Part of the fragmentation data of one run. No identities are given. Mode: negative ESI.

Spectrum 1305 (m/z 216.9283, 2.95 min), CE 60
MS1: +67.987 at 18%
mz: 78.959,96.970
height: 1.000,0.451

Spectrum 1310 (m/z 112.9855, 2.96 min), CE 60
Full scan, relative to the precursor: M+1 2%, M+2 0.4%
mz: 68.996,112.986
height: 1.000,0.024

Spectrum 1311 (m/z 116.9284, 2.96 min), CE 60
mz: 73.030,99.926,116.929
height: 0.027,0.925,1.000

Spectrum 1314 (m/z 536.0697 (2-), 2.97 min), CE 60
mz: 83.948,109.030,117.035,123.008,123.046,125.025,128.867,137.025,145.030,157.028,173.024,201.019,228.012,229.014,249.041,257.010,265.092,275.021,289.071,299.992,300.999,302.003,421.040,472.918,528.452,897.399
height: 0.035,0.070,0.046,0.052,0.104,0.064,0.040,0.043,0.051,0.038,0.051,0.055,0.047,0.106,0.145,0.080,0.048,0.197,0.069,0.082,1.000,0.074,0.082,0.051,0.054,0.059

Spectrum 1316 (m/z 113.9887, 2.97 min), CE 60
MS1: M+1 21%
mz: 68.996,69.999,113.989
height: 1.000,0.921,0.045

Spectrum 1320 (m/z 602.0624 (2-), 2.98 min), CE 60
mz: 86.017,91.551,109.029,121.029,149.024,152.410,161.024,198.201,203.317,245.083,249.040,257.009,261.868,270.989,273.632,275.020,289.073,300.999,467.028,493.008,963.665
height: 0.232,0.236,0.260,0.231,0.253,0.266,0.281,0.270,0.230,0.292,0.284,0.325,0.249,0.269,0.255,0.485,0.506,1.000,0.633,0.334,0.291

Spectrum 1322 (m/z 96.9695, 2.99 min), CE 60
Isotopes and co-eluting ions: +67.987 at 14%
mz: 78.959,96.970
height: 1.000,0.096

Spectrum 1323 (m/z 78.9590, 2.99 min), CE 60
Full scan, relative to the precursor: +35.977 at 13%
mz: 62.964,78.959
height: 0.007,1.000

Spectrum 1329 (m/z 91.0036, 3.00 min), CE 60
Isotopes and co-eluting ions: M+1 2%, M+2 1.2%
mz: 51.820,53.440,67.449
height: 0.740,0.793,1.000

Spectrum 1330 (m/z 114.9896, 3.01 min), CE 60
mz: 68.996,78.959,97.931,114.990
height: 1.000,0.043,0.164,0.028

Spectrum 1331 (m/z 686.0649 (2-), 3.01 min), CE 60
mz: 95.014,109.030,123.009,123.046,125.025,137.024,145.029,161.024,163.041,190.028,201.019,209.010,229.015,231.029,249.041,257.011,273.004,274.012,275.021,289.072,298.986,299.992,300.999,314.008,465.012,467.025,493.005,704.324
height: 0.340,0.245,0.495,0.329,0.513,0.226,0.290,0.255,0.165,0.174,0.246,0.209,0.341,0.288,0.440,0.172,0.225,0.267,0.614,0.535,0.192,0.211,1.000,0.218,0.246,0.345,0.356,0.180

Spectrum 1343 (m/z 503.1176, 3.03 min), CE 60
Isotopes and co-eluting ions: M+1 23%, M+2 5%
mz: 78.959,96.970
height: 1.000,0.569

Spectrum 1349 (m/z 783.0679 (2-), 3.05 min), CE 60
mz: 117.035,133.030,145.029,161.024,173.024,175.040,185.025,189.019,199.003,201.020,203.035,216.007,219.030,229.014,231.030,245.009,249.041,257.010,258.016,273.007,275.020,283.997,299.990,300.999,481.059,783.066,1199.891,1538.766
height: 0.033,0.027,0.071,0.023,0.053,0.024,0.040,0.029,0.022,0.082,0.049,0.023,0.021,0.141,0.031,0.031,0.041,0.089,0.034,0.020,0.325,0.056,0.075,1.000,0.036,0.083,0.021,0.023

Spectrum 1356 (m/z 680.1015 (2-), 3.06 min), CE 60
mz: 109.030,117.035,123.045,125.025,133.030,135.046,137.024,145.030,151.040,161.025,173.025,185.024,201.019,203.035,229.014,231.029,249.040,273.004,275.020,283.997,289.071,299.991,300.999,302.004,407.076,421.039,449.087,783.068
height: 0.050,0.042,0.062,0.207,0.060,0.046,0.058,0.068,0.064,0.095,0.045,0.051,0.049,0.071,0.094,0.049,0.146,0.051,0.207,0.045,0.131,0.057,1.000,0.057,0.045,0.047,0.043,0.089

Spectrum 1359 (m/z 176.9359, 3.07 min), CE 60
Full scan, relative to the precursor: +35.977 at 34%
mz: 78.959,158.926,176.936
height: 1.000,0.080,0.060

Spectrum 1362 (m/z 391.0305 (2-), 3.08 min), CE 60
mz: 77.504,80.617,123.010,124.018,125.025,145.030,147.046,169.015,173.025,191.035,203.036,205.434,229.012,232.697,238.284,242.203,245.009,257.010,275.020,300.998,361.060,391.032
height: 0.134,0.156,0.183,0.166,0.197,0.337,0.164,0.341,0.254,0.174,0.271,0.172,0.287,0.164,0.156,0.175,0.190,0.234,0.629,1.000,0.175,0.330

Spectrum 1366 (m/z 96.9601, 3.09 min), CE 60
mz: 78.959,96.960
height: 1.000,0.028

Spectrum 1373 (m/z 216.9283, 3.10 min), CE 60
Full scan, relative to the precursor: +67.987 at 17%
mz: 78.959,96.970,198.919
height: 1.000,0.449,0.021

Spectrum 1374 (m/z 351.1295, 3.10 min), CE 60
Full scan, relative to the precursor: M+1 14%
mz: 83.943,96.117,183.011,265.102
height: 0.679,0.931,0.875,1.000

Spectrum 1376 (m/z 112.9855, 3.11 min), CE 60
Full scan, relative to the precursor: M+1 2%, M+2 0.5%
mz: 68.996,112.986
height: 1.000,0.022

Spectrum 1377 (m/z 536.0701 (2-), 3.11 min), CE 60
mz: 109.029,117.035,123.045,125.025,137.024,145.030,147.045,151.040,159.045,161.025,163.040,173.025,175.040,185.025,201.020,203.035,229.014,231.030,245.009,249.041,257.010,275.020,283.997,289.072,299.992,300.999,302.003,421.041
height: 0.060,0.050,0.065,0.057,0.036,0.111,0.041,0.051,0.037,0.037,0.044,0.084,0.043,0.063,0.073,0.060,0.121,0.057,0.046,0.138,0.067,0.220,0.071,0.069,0.081,1.000,0.064,0.041

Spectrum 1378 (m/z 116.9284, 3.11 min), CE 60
mz: 71.050,73.030,99.926,116.929
height: 0.019,0.028,0.894,1.000

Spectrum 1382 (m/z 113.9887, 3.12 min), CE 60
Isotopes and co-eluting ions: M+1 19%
mz: 68.996,69.999,113.989
height: 1.000,0.929,0.044

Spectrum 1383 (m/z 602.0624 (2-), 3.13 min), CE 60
mz: 109.030,117.035,123.045,125.025,137.024,145.030,149.025,151.040,173.025,175.040,201.020,203.035,203.072,229.015,231.029,245.009,245.082,249.040,257.011,273.003,275.020,289.072,299.992,300.999,314.006,457.024,467.026,493.006
height: 0.265,0.121,0.283,0.251,0.233,0.177,0.120,0.166,0.168,0.112,0.152,0.127,0.112,0.224,0.141,0.107,0.219,0.278,0.146,0.164,0.586,0.479,0.159,1.000,0.149,0.149,0.391,0.370

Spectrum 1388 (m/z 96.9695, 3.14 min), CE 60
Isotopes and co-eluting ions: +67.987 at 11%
mz: 78.959,96.970
height: 1.000,0.090

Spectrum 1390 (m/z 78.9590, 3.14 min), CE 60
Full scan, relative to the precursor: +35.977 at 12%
mz: 62.964,78.959
height: 0.008,1.000

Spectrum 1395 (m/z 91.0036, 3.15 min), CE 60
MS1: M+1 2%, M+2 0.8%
mz: 68.138
height: 1.000

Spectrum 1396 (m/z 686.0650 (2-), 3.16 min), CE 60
mz: 95.014,109.029,123.009,123.045,125.024,137.025,145.030,151.040,161.025,173.025,175.040,201.020,203.036,229.015,231.030,245.009,249.040,257.009,273.004,274.013,275.019,289.072,299.991,300.999,457.024,465.010,467.025,493.004
height: 0.367,0.295,0.495,0.312,0.491,0.262,0.310,0.211,0.199,0.224,0.209,0.191,0.193,0.333,0.189,0.221,0.372,0.211,0.201,0.192,0.699,0.694,0.322,1.000,0.194,0.274,0.419,0.354

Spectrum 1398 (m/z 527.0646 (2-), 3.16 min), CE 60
mz: 73.387,86.479,109.029,123.046,123.652,125.025,145.030,151.040,159.046,201.019,229.014,243.028,245.084,275.020,289.071,299.990,300.999,345.217,405.644,421.045
height: 0.105,0.147,0.227,0.321,0.158,0.306,0.161,0.146,0.191,0.184,0.314,0.156,0.181,0.240,0.501,0.245,1.000,0.152,0.175,0.211

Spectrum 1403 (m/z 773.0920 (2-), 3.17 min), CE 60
mz: 109.029,111.009,123.045,125.025,137.024,139.004,145.029,173.024,187.054,191.056,245.081,285.004,289.072,299.992,300.998,385.631,399.037,407.005,425.015,450.993,467.027,493.007,532.023,578.289,826.702,883.488,1175.950,1526.397
height: 0.271,0.267,0.216,0.300,0.430,0.337,0.218,0.221,0.208,1.000,0.209,0.391,0.563,0.319,0.857,0.193,0.340,0.287,0.310,0.900,0.520,0.645,0.295,0.224,0.205,0.205,0.230,0.264

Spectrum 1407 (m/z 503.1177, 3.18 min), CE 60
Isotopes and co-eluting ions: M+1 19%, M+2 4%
mz: 78.959,96.970
height: 1.000,0.550

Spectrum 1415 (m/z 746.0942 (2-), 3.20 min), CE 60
mz: 109.029,122.037,123.045,125.024,133.030,137.024,145.029,151.040,159.045,161.025,175.040,201.020,203.036,229.014,231.030,245.082,249.040,255.030,270.988,273.004,275.019,289.072,299.992,300.999,314.009,407.077,467.026,493.006
height: 0.365,0.122,0.304,1.000,0.172,0.344,0.210,0.180,0.168,0.393,0.195,0.120,0.156,0.170,0.153,0.208,0.252,0.156,0.129,0.121,0.309,0.802,0.173,0.854,0.121,0.524,0.453,0.479

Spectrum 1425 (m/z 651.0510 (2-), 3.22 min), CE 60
mz: 109.030,123.045,125.024,137.024,145.030,151.040,159.045,169.015,175.041,189.020,203.035,229.015,245.083,249.040,257.010,273.005,275.020,289.072,298.983,299.991,300.999,314.006,325.057,457.024,457.532,467.028,493.008,1188.505
height: 0.268,0.216,0.287,0.298,0.194,0.122,0.104,0.106,0.117,0.109,0.156,0.192,0.125,0.268,0.212,0.107,0.501,0.561,0.120,0.204,1.000,0.100,0.197,0.362,0.103,0.331,0.393,0.117

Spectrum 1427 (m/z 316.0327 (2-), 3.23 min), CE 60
mz: 67.019,69.035,78.011,81.035,91.460,95.014,97.030,107.014,123.009,124.017,125.025,137.024,139.004,141.019,145.030,166.999,168.007,169.014,175.041,201.019,203.036,211.025,229.014,257.009,275.019,300.999,307.028,316.033
height: 0.076,0.071,0.178,0.064,0.155,0.266,0.072,0.221,0.471,1.000,0.775,0.069,0.082,0.078,0.120,0.132,0.091,0.671,0.069,0.105,0.069,0.094,0.145,0.072,0.131,0.450,0.077,0.514

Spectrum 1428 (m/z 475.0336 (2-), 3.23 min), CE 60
mz: 95.014,117.035,123.009,124.017,125.025,145.030,161.025,163.041,169.014,173.025,189.020,201.019,203.035,218.023,229.015,230.022,231.030,245.008,257.010,270.989,273.003,274.011,275.020,299.018,300.999,301.032,303.016,391.030
height: 0.645,0.139,0.764,0.137,1.000,0.285,0.165,0.131,0.701,0.208,0.168,0.234,0.150,0.114,0.428,0.137,0.125,0.173,0.224,0.111,0.140,0.152,0.697,0.191,0.639,0.165,0.248,0.118

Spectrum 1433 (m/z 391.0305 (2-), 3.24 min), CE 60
mz: 91.461,95.014,107.014,117.035,123.008,124.017,125.025,133.030,145.029,147.045,161.025,163.040,169.015,173.025,175.040,185.024,189.020,191.036,201.020,203.035,229.014,231.031,257.009,275.020,299.991,300.999,302.003,391.031
height: 0.237,0.095,0.148,0.105,0.162,0.162,0.245,0.095,0.214,0.130,0.112,0.105,0.249,0.154,0.085,0.085,0.097,0.080,0.156,0.115,0.276,0.131,0.165,0.528,0.105,1.000,0.082,0.176

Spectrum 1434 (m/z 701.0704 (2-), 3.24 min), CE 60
mz: 117.035,123.009,123.045,125.025,145.030,150.033,159.046,161.025,175.041,189.020,191.035,201.020,203.035,217.012,229.015,231.030,247.025,248.030,249.041,273.005,274.011,275.021,283.999,285.003,289.072,299.992,300.999,415.035
height: 0.166,0.421,0.137,0.271,0.203,0.164,0.131,0.184,0.143,0.118,0.192,0.218,0.165,0.124,0.244,0.245,0.183,0.177,0.636,0.132,0.168,0.493,0.099,0.101,0.141,0.345,1.000,0.106

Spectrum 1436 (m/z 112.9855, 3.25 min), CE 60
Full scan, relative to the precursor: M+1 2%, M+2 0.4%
mz: 68.996,112.986
height: 1.000,0.025

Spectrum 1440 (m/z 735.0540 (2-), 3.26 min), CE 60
mz: 109.029,123.009,123.045,125.025,137.024,145.030,151.040,161.025,165.019,173.024,189.020,201.020,217.014,229.015,245.010,245.082,249.041,257.009,273.003,275.020,289.072,299.991,301.000,456.017,457.020,465.011,467.026,493.004
height: 0.223,0.437,0.251,0.492,0.354,0.273,0.206,0.247,0.184,0.194,0.181,0.240,0.179,0.238,0.190,0.233,0.479,0.245,0.184,0.726,0.607,0.309,1.000,0.183,0.399,0.173,0.373,0.484

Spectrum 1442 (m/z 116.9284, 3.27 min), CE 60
mz: 73.030,99.926,116.929
height: 0.031,0.932,1.000

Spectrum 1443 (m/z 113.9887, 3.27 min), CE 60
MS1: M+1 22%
mz: 68.996,69.999,113.989
height: 1.000,0.935,0.054

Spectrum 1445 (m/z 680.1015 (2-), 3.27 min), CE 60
mz: 109.030,117.035,123.045,125.024,133.030,137.025,145.030,151.040,161.024,173.024,175.041,185.025,187.040,201.020,203.035,229.015,231.030,245.083,249.040,257.010,275.020,283.997,289.072,299.991,300.999,302.002,407.077,783.072
height: 0.089,0.047,0.121,0.182,0.048,0.099,0.095,0.087,0.080,0.061,0.055,0.046,0.047,0.084,0.071,0.133,0.047,0.055,0.128,0.058,0.252,0.066,0.184,0.056,1.000,0.062,0.068,0.093

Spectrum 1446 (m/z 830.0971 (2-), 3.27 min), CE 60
mz: 123.008,123.045,125.025,133.030,137.024,161.024,175.040,177.020,187.040,201.019,217.014,229.015,245.009,245.083,249.041,255.031,257.011,273.005,275.019,289.073,298.984,299.992,301.000,407.076,425.018,465.011,467.023,493.005
height: 0.210,0.210,0.879,0.147,0.252,0.383,0.183,0.198,0.156,0.162,0.183,0.202,0.174,0.161,0.409,0.171,0.150,0.172,0.487,0.657,0.197,0.286,1.000,0.516,0.201,0.246,0.415,0.342

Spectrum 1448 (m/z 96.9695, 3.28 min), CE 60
mz: 78.959,96.970
height: 1.000,0.087

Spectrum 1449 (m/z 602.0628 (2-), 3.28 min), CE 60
mz: 109.030,123.045,125.025,137.025,145.029,151.040,159.045,161.025,173.025,175.040,201.020,203.036,203.072,229.014,231.030,245.009,245.082,249.040,257.010,273.005,275.020,289.072,299.991,300.999,314.007,457.024,467.026,493.005
height: 0.323,0.315,0.256,0.266,0.210,0.171,0.131,0.101,0.153,0.128,0.196,0.136,0.104,0.253,0.119,0.114,0.225,0.295,0.167,0.142,0.528,0.489,0.190,1.000,0.162,0.140,0.457,0.407

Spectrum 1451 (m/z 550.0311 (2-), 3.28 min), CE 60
mz: 91.462,95.014,117.035,123.009,125.024,133.030,145.030,161.024,169.014,173.025,189.020,190.028,191.036,201.020,203.035,229.015,230.022,245.009,249.041,257.010,273.003,274.012,275.020,299.991,300.999,425.015,453.013,466.028
height: 0.323,0.456,0.108,0.522,0.269,0.137,0.197,0.124,0.124,0.119,0.141,0.104,0.117,0.244,0.125,0.286,0.129,0.161,0.145,0.145,0.146,0.142,0.511,0.168,1.000,0.155,0.110,0.130

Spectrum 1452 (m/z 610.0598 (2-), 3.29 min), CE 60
mz: 109.030,117.035,123.009,124.017,125.025,137.025,139.040,145.030,161.024,165.019,167.036,173.025,177.019,179.035,201.020,203.035,229.014,249.041,257.009,273.004,275.019,283.995,299.992,300.999,305.066,314.008,467.025,493.005
height: 0.282,0.127,0.227,0.210,0.802,0.486,0.175,0.218,0.180,0.215,0.286,0.150,0.122,0.239,0.132,0.225,0.213,0.254,0.176,0.135,0.502,0.126,0.255,1.000,0.339,0.160,0.295,0.503

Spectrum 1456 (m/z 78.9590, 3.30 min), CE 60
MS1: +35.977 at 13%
mz: 62.964,78.959
height: 0.007,1.000

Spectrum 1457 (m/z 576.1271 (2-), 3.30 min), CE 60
mz: 83.014,91.462,109.030,122.038,123.045,125.024,132.022,133.030,135.045,137.024,139.040,149.025,151.040,159.046,161.025,164.011,165.020,175.040,177.020,187.040,199.041,205.050,243.031,245.081,287.056,289.072,407.077,739.681
height: 0.097,0.217,0.229,0.086,0.297,1.000,0.063,0.141,0.067,0.146,0.060,0.068,0.294,0.057,0.295,0.076,0.054,0.168,0.065,0.057,0.058,0.060,0.116,0.112,0.112,0.277,0.158,0.057

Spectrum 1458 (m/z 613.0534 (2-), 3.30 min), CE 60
mz: 109.030,123.045,125.024,137.024,145.029,147.046,157.029,173.025,200.012,201.020,203.035,229.015,231.029,245.008,249.041,257.010,273.004,275.020,289.073,297.003,299.991,300.999,311.052,322.982,425.015,437.012,440.987,1140.540
height: 0.134,0.067,0.125,0.292,0.100,0.070,0.064,0.139,0.063,0.095,0.094,0.172,0.110,0.114,0.196,0.109,0.093,0.459,0.106,0.104,0.203,1.000,0.087,0.353,0.074,0.069,0.116,0.079

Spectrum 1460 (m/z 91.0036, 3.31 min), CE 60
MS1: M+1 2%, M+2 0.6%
mz: 54.250,66.775,76.548,86.301,89.211
height: 0.721,0.932,1.000,0.840,0.803

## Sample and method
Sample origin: Quercus ilex
Instrument: Thermo Q Exactive Orbitrap
Preparation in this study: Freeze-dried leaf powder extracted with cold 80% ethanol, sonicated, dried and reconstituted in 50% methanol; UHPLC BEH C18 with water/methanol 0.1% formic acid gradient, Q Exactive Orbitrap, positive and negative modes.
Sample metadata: time: day 12; material: leaf; treatment: combined stress (P. cinnamomi inoculation plus drought); method: negative mode; chromatography: Reversed phase; ACQUITY UPLC BEH C18 (100 x 2.1mm,1.7um)
Study: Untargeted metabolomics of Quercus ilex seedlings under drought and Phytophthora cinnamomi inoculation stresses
